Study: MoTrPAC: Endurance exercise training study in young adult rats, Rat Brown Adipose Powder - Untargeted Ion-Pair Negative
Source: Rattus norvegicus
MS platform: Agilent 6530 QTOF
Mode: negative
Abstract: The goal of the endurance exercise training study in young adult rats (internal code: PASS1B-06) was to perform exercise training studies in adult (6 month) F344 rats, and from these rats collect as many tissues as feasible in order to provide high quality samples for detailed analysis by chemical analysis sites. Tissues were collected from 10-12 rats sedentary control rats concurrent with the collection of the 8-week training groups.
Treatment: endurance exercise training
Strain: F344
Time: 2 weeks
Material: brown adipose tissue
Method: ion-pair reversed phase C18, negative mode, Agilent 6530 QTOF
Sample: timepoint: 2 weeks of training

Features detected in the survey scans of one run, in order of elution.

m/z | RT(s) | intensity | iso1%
382.255 | 914 | 3.8e3 | 39
719.275 | 914 | 3.7e3 | -
543.327 | 914 | 3.6e3 | -
568.322 | 914 | 3.2e3 | -
673.369 | 914 | 3.1e3 | 39
1141.146 | 914 | 2.9e3 | -
161.094 | 914 | 2.8e3 | -
205.083 | 914 | 2.8e3 | -
692.317 | 914 | 2.8e3 | -
471.269 | 914 | 2.5e3 | -
461.362 | 914 | 2.5e3 | -
1008.226 | 914 | 2.4e3 | -
804.254 | 914 | 2.3e3 | -
668.316 | 915 | 1.2e4 | 24
924.372 | 915 | 1.0e4 | 44
585.305 | 915 | 9.8e3 | -
687.385 | 915 | 8.0e3 | 39
753.292 | 915 | 7.7e3 | -
838.271 | 915 | 7.6e3 | -
469.285 | 915 | 5.0e3 | -
923.249 | 915 | 4.5e3 | -
460.285 | 915 | 4.2e3 | -
684.411 | 915 | 3.2e3 | -
662.372 | 915 | 2.6e3 | -
713.352 | 915 | 2.6e3 | -
528.311 | 916 | 8.9e3 | -
622.234 | 916 | 8.3e3 | 19
973.625 | 916 | 5.3e3 | -
707.212 | 916 | 4.9e3 | 27
513.311 | 916 | 4.0e3 | -
792.190 | 916 | 3.1e3 | -
482.334 | 916 | 2.9e3 | -
1041.634 | 916 | 2.7e3 | 38
877.167 | 916 | 2.6e3 | -
1126.610 | 916 | 2.3e3 | 38
1032.587 | 917 | 1.2e4 | 41
1078.669 | 917 | 7.0e3 | 64
1019.652 | 917 | 5.5e3 | 68
1117.565 | 917 | 4.7e3 | 56
362.195 | 917 | 4.4e3 | -
1163.645 | 917 | 3.0e3 | -
515.276 | 917 | 2.9e3 | -
540.333 | 918 | 7.7e3 | 38
1134.656 | 918 | 6.5e3 | 54
534.282 | 918 | 5.6e3 | -
359.221 | 918 | 4.7e3 | -
806.502 | 918 | 4.6e3 | 78
528.475 | 918 | 4.0e3 | 49
385.272 | 918 | 2.6e3 | -
309.205 | 919 | 7.9e3 | 24
530.304 | 919 | 3.7e3 | -
721.328 | 919 | 3.5e3 | 35
718.354 | 919 | 3.3e3 | -
1131.678 | 919 | 3.1e3 | 75
382.296 | 919 | 2.6e3 | -
472.233 | 920 | 1.1e4 | 29
950.387 | 920 | 8.2e3 | 52
820.517 | 920 | 4.3e3 | 51
724.302 | 920 | 3.4e3 | -
904.568 | 920 | 3.4e3 | 74
502.374 | 920 | 2.9e3 | -
353.217 | 920 | 2.7e3 | -
1004.338 | 921 | 1.2e4 | 49
1045.667 | 921 | 8.7e3 | 46
351.221 | 921 | 5.9e3 | -
484.364 | 921 | 5.3e3 | 30
1067.650 | 921 | 3.6e3 | 62
608.357 | 921 | 3.5e3 | -
569.346 | 921 | 3.1e3 | -
494.214 | 921 | 2.7e3 | -
205.084 | 921 | 2.4e3 | -
572.317 | 922 | 1.0e4 | 38
982.209 | 922 | 9.3e3 | 36
1067.187 | 922 | 5.9e3 | 25
413.292 | 922 | 5.2e3 | -
684.300 | 922 | 5.2e3 | -
381.248 | 922 | 3.9e3 | -
1152.163 | 922 | 3.5e3 | 47
487.341 | 922 | 3.1e3 | -
1152.629 | 922 | 2.9e3 | 46
1094.650 | 922 | 2.5e3 | 64
1026.320 | 922 | 2.3e3 | 47
405.223 | 922 | 2.2e3 | -
321.211 | 923 | 9.2e3 | -
1143.583 | 923 | 5.3e3 | 53
742.273 | 923 | 2.5e3 | 45
818.205 | 924 | 9.4e3 | 29
1058.605 | 924 | 9.0e3 | 62
979.578 | 924 | 5.1e3 | 66
1073.138 | 924 | 3.4e3 | -
966.640 | 924 | 3.3e3 | 37
1064.556 | 924 | 3.2e3 | 57
363.222 | 924 | 3.1e3 | -
645.279 | 924 | 2.7e3 | -
1078.669 | 925 | 1.1e4 | 60
1084.620 | 925 | 6.8e3 | 70
903.183 | 925 | 6.8e3 | 28
665.341 | 925 | 6.7e3 | -
541.291 | 925 | 4.8e3 | -
988.160 | 925 | 4.5e3 | 36
1169.599 | 925 | 3.9e3 | 58
666.353 | 925 | 2.8e3 | 34
547.322 | 925 | 2.3e3 | -
566.350 | 925 | 2.2e3 | -
753.292 | 926 | 1.1e4 | 40
1104.686 | 926 | 6.8e3 | 62
729.386 | 926 | 6.5e3 | 55
662.366 | 926 | 5.2e3 | 48
1163.647 | 926 | 4.5e3 | 58
1189.664 | 926 | 4.1e3 | 53
613.288 | 926 | 3.9e3 | 39
435.253 | 926 | 3.5e3 | -
568.351 | 926 | 3.4e3 | -
1052.336 | 926 | 3.4e3 | 52
609.354 | 926 | 3.0e3 | -
506.326 | 926 | 2.6e3 | -
498.248 | 926 | 2.5e3 | 28
1158.115 | 926 | 2.5e3 | -
630.378 | 926 | 2.4e3 | -
923.247 | 927 | 1.0e4 | 33
335.221 | 927 | 9.2e3 | 21
1008.226 | 927 | 6.3e3 | 40
633.353 | 927 | 5.2e3 | 39
774.566 | 927 | 4.3e3 | 38
1093.202 | 927 | 3.9e3 | 47
1178.180 | 927 | 3.5e3 | 63
748.551 | 927 | 2.6e3 | 47
418.292 | 927 | 2.3e3 | -
338.196 | 928 | 9.9e3 | -
656.832 | 928 | 6.1e3 | -
741.810 | 928 | 5.9e3 | -
395.250 | 928 | 5.2e3 | -
826.786 | 928 | 4.3e3 | -
848.581 | 928 | 4.2e3 | -
911.764 | 928 | 3.5e3 | -
543.449 | 928 | 3.1e3 | -
821.434 | 928 | 3.0e3 | 62
457.401 | 928 | 2.2e3 | -
511.304 | 929 | 7.0e3 | -
822.570 | 929 | 5.4e3 | -
655.472 | 929 | 3.5e3 | -
509.146 | 929 | 2.5e3 | -
576.361 | 930 | 2.8e3 | -
949.543 | 930 | 2.8e3 | -
1094.653 | 931 | 8.8e3 | 62
439.274 | 931 | 5.9e3 | 40
1120.668 | 931 | 4.5e3 | 73
1179.630 | 931 | 4.5e3 | 44
766.302 | 932 | 5.2e3 | 43
763.327 | 932 | 4.0e3 | 48
521.262 | 933 | 1.2e4 | 27
241.218 | 933 | 7.7e3 | -
483.300 | 933 | 5.6e3 | -
1058.594 | 933 | 4.5e3 | 79
518.287 | 933 | 3.3e3 | -
1109.185 | 934 | 8.9e3 | 33
606.239 | 934 | 8.7e3 | 24
1194.164 | 934 | 7.0e3 | 31
925.540 | 934 | 5.9e3 | -
691.217 | 934 | 5.2e3 | -
1025.212 | 934 | 4.7e3 | 33
527.326 | 934 | 3.8e3 | -
743.445 | 934 | 3.7e3 | 50
499.279 | 934 | 3.1e3 | 30
824.589 | 934 | 2.2e3 | 44
538.351 | 935 | 9.8e3 | 34
470.214 | 935 | 6.6e3 | 29
798.565 | 935 | 5.6e3 | 46
485.144 | 935 | 5.5e3 | -
782.569 | 935 | 3.4e3 | 60
504.311 | 935 | 3.4e3 | -
776.193 | 935 | 3.1e3 | -
796.259 | 935 | 3.1e3 | -
626.305 | 935 | 2.5e3 | 39
861.170 | 935 | 2.5e3 | -
737.489 | 936 | 4.8e3 | 53
467.239 | 936 | 4.6e3 | -
487.141 | 936 | 2.8e3 | -
982.208 | 936 | 2.8e3 | 35
881.234 | 936 | 2.2e3 | -
466.295 | 937 | 7.6e3 | 46
609.351 | 937 | 6.5e3 | 42
631.259 | 937 | 6.3e3 | -
716.236 | 937 | 6.1e3 | -
358.296 | 937 | 4.1e3 | -
594.342 | 937 | 3.9e3 | -
886.193 | 937 | 3.3e3 | -
708.396 | 937 | 3.2e3 | 39
520.313 | 937 | 3.2e3 | -
558.260 | 937 | 2.9e3 | -
971.169 | 937 | 2.6e3 | -
812.582 | 937 | 2.6e3 | -
546.284 | 937 | 2.4e3 | -
650.369 | 937 | 2.2e3 | 42
605.455 | 938 | 5.6e3 | 48
801.214 | 938 | 4.7e3 | 74
475.245 | 938 | 4.5e3 | -
656.315 | 939 | 8.6e3 | 26
826.270 | 939 | 6.9e3 | 48
596.281 | 939 | 6.6e3 | -
